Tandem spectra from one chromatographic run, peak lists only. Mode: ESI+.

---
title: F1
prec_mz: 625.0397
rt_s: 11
x: [289.9402,331.9542,393.9699,413.9776,415.9725,455.9879,457.9827,475.9925,477.9895,540.0059,541.0103,558.0163,622.0283,623.0316]
int: [1,2,3,2,2,2,1,3,5,12,2,5,100,19]

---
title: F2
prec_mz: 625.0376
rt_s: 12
x: [331.9533,351.9592,393.9710,413.9754,415.9720,455.9890,475.9936,477.9880,540.0062,541.0092,558.0178,622.0287,623.0321]
int: [2,1,3,2,2,2,2,5,12,2,4,100,20]

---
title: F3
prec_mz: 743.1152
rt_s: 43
x: [105.0692,122.0950,477.9859,540.0067,621.9517,622.0293,623.0316]
int: [11,12,2,3,3,100,13]

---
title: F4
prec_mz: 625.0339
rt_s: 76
x: [331.9530,351.9592,393.9713,413.9771,415.9728,455.9884,475.9926,477.9891,540.0063,541.0094,558.0165,622.0286,623.0318]
int: [2,1,3,2,2,3,4,4,13,2,5,100,20]

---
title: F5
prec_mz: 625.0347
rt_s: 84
x: [289.9442,331.9523,351.9596,393.9710,413.9774,415.9739,455.9863,475.9942,477.9897,540.0062,541.0099,558.0167,622.0284,623.0314]
int: [1,1,1,3,2,2,2,2,5,12,2,4,100,18]

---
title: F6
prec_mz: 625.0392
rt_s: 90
x: [331.9533,393.9712,413.9759,415.9717,455.9860,475.9947,477.9897,540.0067,541.0109,558.0156,622.0284,623.0314]
int: [2,3,2,2,2,3,4,12,2,4,100,21]

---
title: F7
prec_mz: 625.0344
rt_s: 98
x: [289.9417,331.9550,351.9596,393.9712,413.9759,415.9727,455.9872,475.9942,477.9890,540.0068,541.0082,558.0167,622.0287,623.0320]
int: [1,2,1,4,2,2,3,3,5,13,2,4,100,20]

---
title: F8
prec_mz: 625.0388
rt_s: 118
x: [331.9535,393.9703,413.9765,415.9728,455.9875,475.9945,477.9898,540.0065,541.0070,558.0167,622.0289,623.0316]
int: [1,2,2,1,2,2,4,11,2,4,100,19]

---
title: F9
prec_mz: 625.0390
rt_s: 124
x: [331.9532,393.9717,413.9738,415.9734,455.9880,475.9930,477.9897,540.0060,541.0097,558.0151,622.0287,623.0320]
int: [2,2,1,1,3,3,4,12,2,3,100,19]

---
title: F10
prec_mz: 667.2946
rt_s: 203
x: [140.0708,148.0749,287.1371,305.1482,306.1484,327.1347,341.1503,342.1707,367.1351,415.9676,450.1972,451.2050,452.2344,476.1708,477.1864,482.2278,483.2349,508.2103,540.0236,591.2804,592.2840,618.2622,622.0308,623.0327,665.2886]
int: [11,13,18,35,10,18,9,7,8,5,9,10,5,6,8,32,13,14,5,9,5,4,100,15,4]

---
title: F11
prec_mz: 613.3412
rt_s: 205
x: [120.0828,375.1894,613.3409]
int: [5,3,100]

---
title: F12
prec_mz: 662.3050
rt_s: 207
x: [163.0586,329.1511,334.1292,335.0953,335.1369,336.1409,474.1973,475.2069,476.2087,615.2755,616.2805,617.2851,622.0267]
int: [4,4,5,5,11,6,19,15,4,100,43,8,19]

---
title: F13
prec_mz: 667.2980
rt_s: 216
x: [164.0668,305.1489,322.9663,327.1283,482.2269,483.2285,508.2020,526.2102,540.0005,621.9736,622.0278,623.0300]
int: [5,11,7,6,28,12,7,5,7,6,100,20]

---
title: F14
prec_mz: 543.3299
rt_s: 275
x: [184.0750,299.1672,540.2943,541.3127,543.3320]
int: [6,5,5,14,100]

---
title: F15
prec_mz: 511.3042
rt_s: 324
x: [449.2525,495.3245,509.2817,509.3257,511.3017]
int: [13,11,16,12,100]

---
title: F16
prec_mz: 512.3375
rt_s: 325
x: [177.8769,510.2979,512.3381]
int: [3,6,100]

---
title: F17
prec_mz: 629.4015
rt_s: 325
x: [558.2827,629.4011]
int: [4,100]

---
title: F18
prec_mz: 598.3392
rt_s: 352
x: [144.0421,146.0590,162.0543,163.0553,190.0485,191.0525,208.0595,209.0626,245.1553,273.1830,355.2617,356.2627,511.3123,529.3134,547.3220,577.2963]
int: [6,17,96,7,63,13,100,7,11,5,84,19,7,6,9,6]

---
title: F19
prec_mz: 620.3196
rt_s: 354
x: [125.9923,230.0432,245.9341,247.9308,269.9342,274.9332,287.9466,289.9409,290.9270,291.9348,292.9221,309.9531,311.9476,331.9547,333.9494,351.9599,353.9570,373.9643,391.9700,393.9706,395.9688,411.9792,413.9793,415.9729,416.9620,455.9869,456.9859,457.9838,475.9943,477.9879,478.9886,540.0064,541.0096,558.0168,559.0190,602.0222]
int: [2,3,2,3,6,3,3,5,5,5,3,4,5,10,4,7,4,4,4,18,4,3,14,15,4,22,3,7,18,39,4,100,12,34,4,3]

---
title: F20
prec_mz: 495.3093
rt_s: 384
x: [121.1018,493.2926,495.3069]
int: [3,9,100]

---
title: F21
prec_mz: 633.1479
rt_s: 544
x: [357.0693,633.1498]
int: [5,100]

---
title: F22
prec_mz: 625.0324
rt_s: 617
x: [331.9521,393.9703,413.9757,415.9727,455.9863,475.9930,477.9892,540.0062,541.0071,558.0181,622.0284,623.0318]
int: [1,3,2,1,2,2,5,11,2,3,100,19]

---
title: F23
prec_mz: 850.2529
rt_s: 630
x: [73.0464,149.0430,223.0621,225.0475,239.0946,267.0027,281.0491,282.0477,283.0465,285.0064,286.0070,297.0806,298.0864,299.0617,300.0598,341.0172,342.0175,343.0166,355.0694,356.0721,357.0681,358.9814,359.0294,360.0302,361.0218,362.0219,371.0995,372.1022,373.0973,415.0370,429.0907,430.0900,431.0887,445.1147,446.1189,503.1043]
int: [5,6,22,6,5,10,14,7,3,11,4,11,4,35,6,17,5,5,100,26,19,3,30,10,3,4,44,18,7,4,33,13,4,17,6,4]

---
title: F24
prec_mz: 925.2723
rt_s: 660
x: [73.0464,147.0682,149.0423,167.0550,223.0625,224.0657,225.0444,266.9996,281.0475,285.0159,286.0053,297.0804,299.0634,300.0633,341.0154,342.0177,355.0705,356.0708,357.0655,358.0723,359.0293,361.0241,362.0363,371.0995,372.1022,373.1005,374.0889,415.0408,429.0869,430.0843,431.0864,432.0919,445.1201,446.1227,504.1133]
int: [4,4,8,6,11,4,9,6,13,9,4,9,29,9,18,6,100,40,24,4,21,12,4,37,9,8,4,6,24,15,14,4,14,7,4]

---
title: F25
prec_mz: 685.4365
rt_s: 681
x: [685.3093,685.4341]
int: [3,100]

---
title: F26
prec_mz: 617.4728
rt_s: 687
x: [226.9511,274.9332,393.9659,477.9897,540.0052,558.0201,559.5182,560.5191,561.5203,615.5804]
int: [6,6,6,20,33,11,100,38,11,16]

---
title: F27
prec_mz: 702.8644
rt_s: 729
x: [90.9769,158.9630,226.9505,227.9531,228.9570,294.9371,362.9252,363.9259,430.9126]
int: [6,20,100,3,2,7,16,1,7]

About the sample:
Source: Mus musculus
Acquired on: maXis
Latitude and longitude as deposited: 34.15 N, 118.14 W
Extract: 50% methanol
Genotype: ChAT-Cre
Treatment: control (no stimulation)
Time: pre-injection day 1
Material: fecal pellet
Method: C18 UHPLC maXis positive
Title: Caltech - Metabolomics Mouse Gut Samples
